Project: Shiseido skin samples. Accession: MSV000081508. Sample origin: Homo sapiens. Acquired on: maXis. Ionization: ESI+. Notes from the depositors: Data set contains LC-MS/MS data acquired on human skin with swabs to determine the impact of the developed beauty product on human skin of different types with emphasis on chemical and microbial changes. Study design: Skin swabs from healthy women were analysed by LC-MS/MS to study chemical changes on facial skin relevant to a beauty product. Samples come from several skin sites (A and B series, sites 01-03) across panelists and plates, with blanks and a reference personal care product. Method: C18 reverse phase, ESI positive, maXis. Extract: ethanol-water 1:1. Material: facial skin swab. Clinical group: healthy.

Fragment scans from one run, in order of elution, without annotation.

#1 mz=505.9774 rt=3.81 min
#m/e,norm. int.
80.0532,10
89.0598,72
99.0783,8
133.0868,93
155.1029,10
175.0953,16
177.1125,100
178.1153,10
221.1403,21
233.0776,11
239.1518,17
265.1681,11
283.1758,22
327.2011,18
350.8649,9
353.8738,9
459.2842,14
503.2748,10

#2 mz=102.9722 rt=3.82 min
#m/e,norm. int.
84.9598,100
88.0233,23
90.0204,21
97.0285,42
101.0555,21
102.9735,70

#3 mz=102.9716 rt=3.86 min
#m/e,norm. int.
79.0187,15
84.9594,100
88.0231,60
88.0558,6
102.9749,21

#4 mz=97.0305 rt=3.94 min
#m/e,norm. int.
79.0075,100

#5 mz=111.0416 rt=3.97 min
#m/e,norm. int.
74.9758,83
88.0225,85
100.0095,91
109.0405,100

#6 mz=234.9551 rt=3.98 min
#m/e,norm. int.
111.0813,12
129.0554,15
145.0530,19
164.9811,13
166.0823,15
174.1273,7
198.9223,4
205.0340,10
216.9395,25
234.9542,100

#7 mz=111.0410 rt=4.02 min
#m/e,norm. int.
79.0188,41
88.0254,49
91.0410,13
97.0295,100
97.9898,25
99.0113,44
100.0376,36

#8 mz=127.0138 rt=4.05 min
#m/e,norm. int.
85.9630,74
89.9969,71
98.9971,10
111.9874,89
114.0447,52
123.0512,100

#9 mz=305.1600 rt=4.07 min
#m/e,norm. int.
198.0589,7
210.9140,7
211.0598,3
238.9026,6
242.9538,3
244.1926,5
245.1462,14
249.9055,6
252.1215,3
258.9037,3
263.1118,5
267.1728,5
268.1437,3
270.2023,5
279.8904,3
287.9288,2
302.9039,2
305.1608,100

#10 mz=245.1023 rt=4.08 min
#m/e,norm. int.
126.1015,8
139.0115,12
173.1331,10
187.9004,9
208.1716,9
220.9067,8
226.1805,94
227.1854,13
227.9651,4
245.0995,100

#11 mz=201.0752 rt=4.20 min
#m/e,norm. int.
97.9926,6
126.1455,8
165.0698,3
176.9826,4
183.1487,7
183.9794,8
201.0746,100

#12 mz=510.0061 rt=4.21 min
#m/e,norm. int.
89.0622,34
99.0433,16
119.0019,17
132.0589,16
133.0831,35
162.0632,17
166.0942,22
177.1131,52
215.1286,19
258.9725,19
277.0980,19
412.1708,22
442.4879,17
472.7962,20
498.4908,43
499.4973,17
502.6532,16
507.4987,100

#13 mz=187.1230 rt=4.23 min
#m/e,norm. int.
116.0030,4
128.0491,7
150.9116,7
164.0032,4
170.9670,5
187.1200,100

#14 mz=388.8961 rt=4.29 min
#m/e,norm. int.
263.8772,49
269.9200,85
274.8972,72
311.8698,51
314.8622,50
329.8860,50
330.3827,61
334.8626,81
350.8619,55
352.8737,77
354.8818,70
368.8929,88
369.8886,54
370.3723,58
370.8829,96
371.8822,84
387.2298,81
388.8983,100

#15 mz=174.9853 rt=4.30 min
#m/e,norm. int.
138.9638,12
139.9620,3
143.9831,5
148.0535,4
151.9822,3
156.9699,22
158.0930,3
159.9666,4
165.9601,5
174.9846,100

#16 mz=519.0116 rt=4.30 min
#m/e,norm. int.
221.1507,21
240.1206,22
249.9608,22
258.1822,21
277.1163,22
339.9879,22
382.7321,34
391.1627,21
399.2589,20
402.1228,26
403.2001,21
445.1534,22
453.7856,22
470.2794,21
498.4969,31
507.4985,100
510.0023,35
517.2176,27

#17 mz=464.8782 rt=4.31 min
#m/e,norm. int.
238.8624,27
266.8704,20
299.8986,21
314.8612,21
315.8618,21
320.8804,20
324.8172,20
325.8564,29
340.0817,21
350.8787,28
351.8780,32
356.8132,21
368.8893,59
392.8253,22
410.8430,59
428.8347,25
446.8608,77
464.8741,100

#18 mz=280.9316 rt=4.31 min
#m/e,norm. int.
97.1003,38
183.0346,37
185.9021,59
193.9511,58
201.9086,42
202.9547,98
206.8790,40
211.9566,56
215.8941,50
231.9290,59
232.9436,37
239.9296,71
246.0869,41
256.1433,44
260.9178,100
269.9198,39
270.9265,67
278.9233,50

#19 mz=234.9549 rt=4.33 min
#m/e,norm. int.
87.0454,26
151.0961,4
153.1249,13
191.0583,13
193.9444,20
198.9292,21
200.9480,18
207.0518,18
219.0442,14
234.9523,100

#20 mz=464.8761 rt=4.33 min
#m/e,norm. int.
123.1150,28
235.0860,27
314.8501,34
332.8663,33
347.1368,30
365.3410,31
368.8858,30
369.8694,42
374.8177,48
388.8991,33
392.8338,100
410.8307,98
411.8353,37
428.8496,70
438.3423,33
446.8523,70
447.8649,30
464.8759,75

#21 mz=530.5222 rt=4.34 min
#m/e,norm. int.
97.9914,60
173.1062,57
183.0681,51
233.0723,64
236.9060,64
251.9067,74
262.9218,69
272.8750,60
358.1124,55
373.1810,74
394.8607,53
418.3870,61
452.7839,87
489.5264,52
498.5066,100
499.8245,51
504.3227,51
527.5565,69

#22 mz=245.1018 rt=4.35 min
#m/e,norm. int.
174.0157,12
182.9428,11
194.9086,9
199.0914,7
210.9912,6
214.0786,11
230.9389,8
231.9505,6
245.0987,100

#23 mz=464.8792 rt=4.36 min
#m/e,norm. int.
166.0918,32
203.9107,26
284.8626,31
296.8437,33
314.8479,45
332.8748,36
356.8105,35
358.8300,40
368.8897,67
370.8799,55
374.8253,51
386.4622,44
392.8343,57
410.8543,42
428.8477,38
435.0446,29
446.8670,82
464.8775,100

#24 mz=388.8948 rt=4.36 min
#m/e,norm. int.
133.0633,32
157.0844,31
172.0474,32
217.1223,30
251.9057,32
298.8519,30
298.9082,32
334.8568,81
352.8667,49
354.9004,37
359.2493,34
359.8744,29
368.8844,40
369.3679,29
370.8773,100
372.8892,35
386.9026,55
387.2827,66

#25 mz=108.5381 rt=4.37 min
#m/e,norm. int.
79.0204,27
87.0108,34
88.0253,28
88.0571,21
89.9380,9
89.9622,100
97.0302,28
97.9902,10

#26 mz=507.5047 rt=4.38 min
#m/e,norm. int.
126.0839,16
191.1343,13
265.8898,17
321.9299,16
339.4036,17
343.8929,13
352.1231,16
360.3696,15
383.2017,13
399.3667,17
451.9930,13
483.2187,21
496.7375,16
498.4973,71
502.4388,16
504.9228,18
505.3351,100
507.4990,75

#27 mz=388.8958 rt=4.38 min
#m/e,norm. int.
203.9214,32
267.8671,24
270.8850,24
316.8459,30
321.8766,23
324.8488,29
334.8540,25
352.8589,27
353.8777,24
366.8615,23
368.8837,76
370.8819,54
370.9215,22
372.8803,22
384.9176,25
386.8910,24
387.2307,25
388.8973,100

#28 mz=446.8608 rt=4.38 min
#m/e,norm. int.
133.0666,47
156.0798,100
159.1158,41
187.1133,31
192.9545,31
271.9246,71
280.9305,44
297.1378,67
328.9445,34
331.8782,37
401.1307,35
405.8591,44
406.0583,32
429.8266,33
430.1490,32
445.1849,32
445.2675,60
445.3291,42

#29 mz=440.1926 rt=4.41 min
#m/e,norm. int.
158.9972,5
163.1166,5
173.1071,5
186.9910,8
214.9906,10
232.9971,9
251.0076,12
275.0091,7
293.0162,5
306.9973,6
311.0360,6
349.0047,9
367.0154,11
391.0225,5
409.0243,8
431.1767,20
431.6823,21
440.1880,100

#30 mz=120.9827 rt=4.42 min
#m/e,norm. int.
84.9620,100
97.0041,5
102.0123,7
102.9699,37
115.0211,6
120.9819,45

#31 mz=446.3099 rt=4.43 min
#m/e,norm. int.
103.0792,65
131.0331,58
159.0674,70
160.0903,56
175.1249,57
188.0006,54
232.9465,70
244.9081,73
253.9094,63
260.9114,69
263.9144,60
280.9273,100
281.9283,62
331.1940,63
359.8754,75
371.4086,57
427.8382,56
430.8426,73

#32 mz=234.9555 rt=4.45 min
#m/e,norm. int.
180.9247,14
198.9348,20
202.9416,26
206.9871,26
207.0548,19
210.9514,29
222.9263,35
230.9611,20
234.9533,100

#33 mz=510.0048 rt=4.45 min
#m/e,norm. int.
147.1051,18
245.9307,15
341.0715,17
378.9289,14
379.8373,13
414.1772,14
422.5130,16
430.4637,16
432.8056,14
440.2830,14
453.3253,14
454.9294,17
480.5316,24
498.4905,33
507.4987,100
507.6699,18
507.8281,16
507.9133,23

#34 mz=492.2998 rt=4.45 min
#m/e,norm. int.
103.0763,92
147.1024,33
158.0938,42
177.1190,33
213.1128,33
237.1031,34
241.9498,100
261.1245,37
362.7061,36
392.1699,43
394.7803,33
398.8565,57
424.3122,43
451.8222,53
455.4058,45
471.4748,39
489.8036,84
490.2795,45

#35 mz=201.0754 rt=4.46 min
#m/e,norm. int.
132.9868,10
155.9232,11
174.9331,11
178.1191,13
179.0228,10
182.9743,14
183.9373,6
191.9388,12
201.0728,100

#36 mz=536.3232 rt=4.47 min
#m/e,norm. int.
103.0738,13
180.1067,9
226.8920,8
262.9230,8
340.0900,8
393.2026,9
420.8294,8
438.3394,8
443.0019,11
443.1656,8
461.8049,9
477.2943,9
499.3056,8
531.0521,7
533.3190,8
533.8479,8
534.3273,15
536.3181,100

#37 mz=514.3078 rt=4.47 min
#m/e,norm. int.
101.0214,18
104.0737,13
131.0722,14
202.1136,14
277.9015,13
337.1250,17
339.9076,15
393.8231,12
408.8118,19
418.8755,12
427.3318,12
440.4868,13
485.1435,16
509.1274,12
511.2973,12
512.3552,17
512.7989,17
514.3066,100

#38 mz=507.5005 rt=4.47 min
#m/e,norm. int.
117.0904,60
195.1138,46
228.9081,41
243.9450,37
247.9350,38
258.0855,44
321.9480,43
338.3408,46
343.3536,42
370.7876,42
410.3633,64
433.7894,43
438.8022,39
490.5865,39
498.4914,61
505.2827,41
505.3352,50
507.5062,100

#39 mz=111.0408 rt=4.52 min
#m/e,norm. int.
87.0048,49
87.9974,8
88.0245,100
91.0280,19
92.0872,3
97.0278,14
99.8665,8
100.0361,14
109.0387,16

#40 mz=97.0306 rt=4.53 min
#m/e,norm. int.
79.0076,100

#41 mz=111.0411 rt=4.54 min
#m/e,norm. int.
79.0209,51
87.0060,57
88.0225,100
91.8597,58
92.9881,30

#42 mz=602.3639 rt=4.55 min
#m/e,norm. int.
123.1219,22
133.0904,26
161.1285,23
279.1967,20
309.0847,22
344.8712,32
406.7718,28
412.8749,21
419.7927,20
479.7946,25
505.3323,21
522.3199,26
534.8124,27
540.7665,24
547.2217,25
582.2770,23
600.3843,32
602.3597,100

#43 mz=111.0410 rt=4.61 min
#m/e,norm. int.
79.0217,25
91.0311,28
92.9485,29
96.0126,20
97.0287,100

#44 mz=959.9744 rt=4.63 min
#m/e,norm. int.
131.0500,14
147.0424,12
177.1215,9
213.0485,7
494.9849,10
548.7700,11
661.2053,16
736.9843,17
822.5865,11
823.9673,13
902.0400,7
906.6043,6
913.5461,14
945.9440,7
948.8009,10
957.3508,13
958.3210,7
959.9700,100

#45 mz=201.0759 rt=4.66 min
#m/e,norm. int.
141.9574,16
154.1218,4
176.9846,13
177.9839,11
184.9795,6
191.9351,6
193.9433,6
194.9962,8
196.7708,2
201.0744,100

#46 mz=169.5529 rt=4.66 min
#m/e,norm. int.
86.1013,86
93.0726,100
110.0614,97
134.0741,62
134.9400,81
147.9924,59

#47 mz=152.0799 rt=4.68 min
#m/e,norm. int.
96.0313,98
106.9897,86
111.0484,25
125.0117,85
138.0645,67
139.0300,85
141.0741,75
142.0030,100
150.0792,79

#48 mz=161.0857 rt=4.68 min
#m/e,norm. int.
108.9595,85
114.0394,98
125.0346,33
125.9880,48
126.0119,77
132.0373,26
138.0259,90
144.0000,68
145.0189,44
148.0596,60
150.0610,100
150.0763,91
152.0762,48

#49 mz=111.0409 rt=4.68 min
#m/e,norm. int.
79.0194,100
87.0049,61
88.0221,44
97.0297,62
100.0332,42
106.0382,20

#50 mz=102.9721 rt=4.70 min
#m/e,norm. int.
84.9590,100
102.9698,77

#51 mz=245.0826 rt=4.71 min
#m/e,norm. int.
171.1398,39
181.1360,79
185.9064,91
210.1066,84
217.1272,98
226.1373,100
230.9368,88
237.0381,19
239.0495,48
239.9323,93

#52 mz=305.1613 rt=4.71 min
#m/e,norm. int.
135.0800,4
184.0922,6
194.9089,5
195.9395,6
206.8860,4
220.8526,4
245.0764,3
249.9018,6
259.1281,3
261.1468,2
263.8036,2
267.9396,1
273.8573,2
286.9322,10
290.8961,7
293.1344,3
301.9956,4
305.1581,100

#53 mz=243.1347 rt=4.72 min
#m/e,norm. int.
145.9492,19
189.0362,17
194.9673,18
204.0027,18
211.9612,16
213.7654,17
214.1115,30
216.1278,17
222.0084,43
223.1209,36
224.1288,19
225.1177,15
226.1172,16
232.1226,26
234.1290,84
235.1303,19
240.0171,16
243.1318,100

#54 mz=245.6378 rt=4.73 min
#m/e,norm. int.
86.9762,14
88.0753,20
90.9687,16
176.9544,21
196.1051,14
205.1118,24
212.9683,32
214.9858,18
222.0137,55
222.7505,24
223.1237,49
225.1238,25
227.9833,16
232.1266,42
234.1278,57
234.2931,19
240.0191,47
243.1308,100

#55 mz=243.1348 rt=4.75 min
#m/e,norm. int.
134.9394,6
161.9570,6
176.9533,8
188.9804,8
204.0068,8
205.1069,13
212.9706,16
213.7780,7
216.1156,5
217.9897,7
222.0075,9
231.7815,6
232.1255,18
234.1277,91
236.1266,10
236.2369,6
240.0214,30
243.1334,100

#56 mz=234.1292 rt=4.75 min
#m/e,norm. int.
88.0789,12
121.0878,11
134.9481,16
191.0745,13
194.8033,13
194.9673,43
203.9200,15
203.9997,37
207.1093,18
212.9797,16
220.0592,12
222.7494,14
222.9478,13
223.1210,27
226.0747,19
230.9840,16
232.1230,46
234.1278,100

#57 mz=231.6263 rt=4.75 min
#m/e,norm. int.
115.0736,37
152.9558,76
160.9596,67
176.9568,34
188.9707,100
194.9617,89
196.1030,48
201.9217,32
204.0004,15
205.1116,45
206.9711,33
212.9181,24
212.9764,55
216.2289,63
221.2467,17
222.0163,53
222.7569,20
226.8459,27

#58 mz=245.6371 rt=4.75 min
#m/e,norm. int.
88.0754,8
176.9515,21
188.9744,15
206.9850,9
212.9757,24
214.1192,19
214.9871,10
222.0071,12
223.1188,21
225.1150,9
230.9797,10
232.1245,52
234.1276,66
234.2151,8
235.1273,24
240.0197,21
243.1299,100
244.1289,16

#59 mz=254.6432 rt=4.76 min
#m/e,norm. int.
99.0803,10
160.9636,10
161.0742,12
196.9631,10
200.9274,14
205.1121,23
211.0705,11
216.9414,15
218.9373,11
222.0124,10
232.9321,17
234.1284,27
234.9495,70
235.9485,31
239.1459,13
242.1261,11
243.1293,30
252.9603,100

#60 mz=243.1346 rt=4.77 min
#m/e,norm. int.
156.9675,41
157.0956,6
188.9743,10
189.0321,11
195.9063,94
201.9817,51
203.9157,56
205.9849,39
212.9739,32
215.9147,43
223.9227,14
223.9514,55
230.9268,85
232.9381,100
234.1335,61
234.9452,10
240.0192,48
240.8744,36

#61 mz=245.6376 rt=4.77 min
#m/e,norm. int.
109.0713,20
115.9586,45
176.9510,28
211.9866,55
218.1426,40
225.1140,39
240.0075,39
243.1353,100
243.9444,60

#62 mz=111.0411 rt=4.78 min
#m/e,norm. int.
74.9745,13
79.0217,27
88.0223,100
92.9489,28
96.0067,34
97.0301,27
97.0524,5
99.0168,39
100.0309,27
108.0172,30
109.0356,21

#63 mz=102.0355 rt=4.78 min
#m/e,norm. int.
79.0195,11
84.9619,100
88.0228,34
97.0250,9

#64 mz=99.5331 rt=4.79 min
#m/e,norm. int.
79.0178,42
80.9895,2
81.0165,17
87.0056,13
88.0244,100
91.0267,12
97.0081,11
97.0309,22

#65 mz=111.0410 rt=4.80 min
#m/e,norm. int.
88.0227,100
96.0116,6
97.0283,19
99.0133,72
100.0380,58

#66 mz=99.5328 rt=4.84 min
#m/e,norm. int.
79.0209,10
88.0257,100

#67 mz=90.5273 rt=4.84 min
#m/e,norm. int.
79.0210,43
79.0619,4
79.3335,6
80.3417,5
88.0240,100

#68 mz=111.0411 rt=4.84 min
#m/e,norm. int.
74.9768,67
88.0235,68
88.0882,16
91.0012,10
96.0125,70
100.0313,100

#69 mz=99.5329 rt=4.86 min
#m/e,norm. int.
81.0253,18
88.0243,100
89.0254,20
89.0954,9
91.0232,20
97.0285,70
97.0496,6

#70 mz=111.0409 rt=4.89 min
#m/e,norm. int.
79.0163,42
88.0248,60
97.0286,100
99.8711,9
100.0316,43

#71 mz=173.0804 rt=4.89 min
#m/e,norm. int.
115.9703,18
133.9774,23
134.9453,16
134.9824,17
145.9552,19
156.9623,22
161.0643,9
163.9608,5
173.0784,100

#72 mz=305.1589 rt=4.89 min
#m/e,norm. int.
78.9488,1
156.9998,7
159.0458,5
173.0953,7
177.1533,6
196.9083,3
211.0683,12
234.8628,5
240.9209,6
251.1177,5
252.2377,6
256.9232,6
271.9224,1
282.1465,5
289.0436,4
297.8858,6
303.1809,6
305.1579,100

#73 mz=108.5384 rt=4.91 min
#m/e,norm. int.
79.0177,89
89.9599,60
91.0289,100
97.0299,90
99.9562,11

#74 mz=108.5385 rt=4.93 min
#m/e,norm. int.
88.0236,54
89.9629,31
97.0287,100
100.0125,38
